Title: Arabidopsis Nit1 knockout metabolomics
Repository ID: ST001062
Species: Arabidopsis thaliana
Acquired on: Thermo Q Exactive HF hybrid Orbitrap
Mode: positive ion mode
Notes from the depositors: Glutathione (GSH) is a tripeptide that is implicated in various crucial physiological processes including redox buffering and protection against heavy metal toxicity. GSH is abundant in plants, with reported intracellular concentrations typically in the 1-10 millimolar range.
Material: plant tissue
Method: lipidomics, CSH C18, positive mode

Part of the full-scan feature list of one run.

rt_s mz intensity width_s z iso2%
714 214.0742 6.6e5 18 - -
716 1127.0632 1.6e6 3 1 37
717 141.0006 4.6e6 18 1 5
717 214.1020 1.8e6 14 - -
717 160.0231 8.0e5 31 - -
718 914.8707 5.0e6 2 1 -
718 681.6349 4.1e6 3 1 13
718 369.3522 1.3e6 4 1 -
718 864.8546 8.8e5 2 1 -
718 985.8729 8.3e5 2 1 -
718 613.5716 7.1e5 2 1 -
718 919.8267 5.1e5 2 1 -
718 959.8569 2.9e6 3 1 31
718 698.6615 1.8e6 3 1 13
718 608.6717 5.9e5 2 1 -
719 1017.2894 9.6e5 2 2 -
719 619.6187 9.3e5 3 1 -
719 1006.8888 6.1e5 2 1 30
719 150.0269 4.4e6 2 - -
720 988.3070 8.6e5 2 2 -
720 545.5093 7.2e5 2 1 -
720 131.1626 3.1e6 10 - -
720 868.6452 5.8e5 3 1 -
720 434.8257 5.0e5 3 2 -
721 994.9333 2.0e6 3 1 24
721 214.1021 1.4e6 7 - -
721 214.1091 5.6e5 10 - -
721 1020.9484 6.8e5 3 1 -
722 1054.7991 3.0e6 2 2 -
722 1054.2991 1.4e6 2 - -
722 749.6971 1.3e6 2 1 19
722 1051.9198 1.3e6 3 1 27
722 766.7230 4.9e5 2 - -
722 1024.8144 1.2e6 2 2 -
723 902.8701 5.4e5 4 1 -
723 1091.8088 5.0e6 2 2 -
723 1091.3080 2.3e6 2 - -
724 1062.8245 1.7e6 2 2 -
724 1061.8252 1.2e6 1 - -
724 397.3836 9.0e5 2 1 -
725 1008.9494 9.3e5 3 1 44
725 1128.3176 3.1e6 2 2 -
725 896.6753 1.0e6 3 1 -
725 613.5718 7.5e5 3 1 -
725 448.8413 7.0e5 3 2 -
725 892.8861 2.8e6 2 1 33
725 1099.3346 1.3e6 2 2 -
725 681.6349 1.3e6 3 1 14
725 918.9017 8.5e5 2 1 24
725 988.8931 7.0e5 2 1 -
725 987.8888 6.6e5 3 - -
725 130.1615 6.5e5 22 - -
725 947.8581 5.7e5 2 1 -
726 214.0804 1.8e6 24 - -
726 619.6186 7.2e5 2 1 -
726 279.1527 1.3e6 3 - -
726 1135.8449 1.1e6 1 2 -
727 1165.3276 3.2e6 2 - -
727 1048.9804 2.3e6 2 1 35
727 749.6969 1.2e6 2 1 -
727 1172.8533 1.2e6 2 2 -
727 1027.9201 7.8e5 2 1 -
727 445.3682 6.2e5 4 1 -
727 766.7246 5.1e5 2 1 -
728 985.9519 2.4e6 3 1 10
728 543.4935 1.0e6 4 1 -
729 535.4309 2.3e6 2 1 12
729 462.8571 8.2e5 2 2 -
729 532.4403 7.0e5 39 1 -
729 1115.0270 6.5e5 2 - -
729 924.7067 6.1e5 2 1 -
729 131.1626 3.6e6 4 - -
730 214.1020 1.4e6 5 - -
730 996.9488 1.3e6 2 1 35
730 214.0743 8.6e5 6 - -
730 613.5721 9.9e5 3 1 -
731 970.9331 4.4e6 2 1 28
731 1010.9645 2.7e6 2 1 28
731 920.9171 1.7e6 2 1 22
731 397.3834 1.1e6 2 1 -
732 1050.9960 3.8e6 2 1 33
732 131.1626 3.8e6 6 - -
732 960.9482 1.3e6 2 1 31
732 130.1619 5.4e5 6 - -
732 141.0006 4.5e6 16 - -
734 1065.0114 5.9e5 2 1 -
734 998.9645 4.2e6 2 1 30
734 1038.9962 2.3e6 2 1 31
734 613.5718 7.0e5 2 - -
735 211.1939 1.6e6 29 - -
735 479.3934 1.7e6 37 - -
735 225.2096 1.3e6 34 - -
735 1079.0272 9.1e5 2 1 45
735 213.1913 5.7e5 29 - -
735 988.9797 6.7e5 2 1 -
736 397.3834 8.4e5 2 1 -
736 535.4307 5.7e5 2 - -
736 135.0840 4.9e5 19 - -
736 850.6185 5.7e5 3 1 -
737 1026.9956 1.8e6 2 1 36
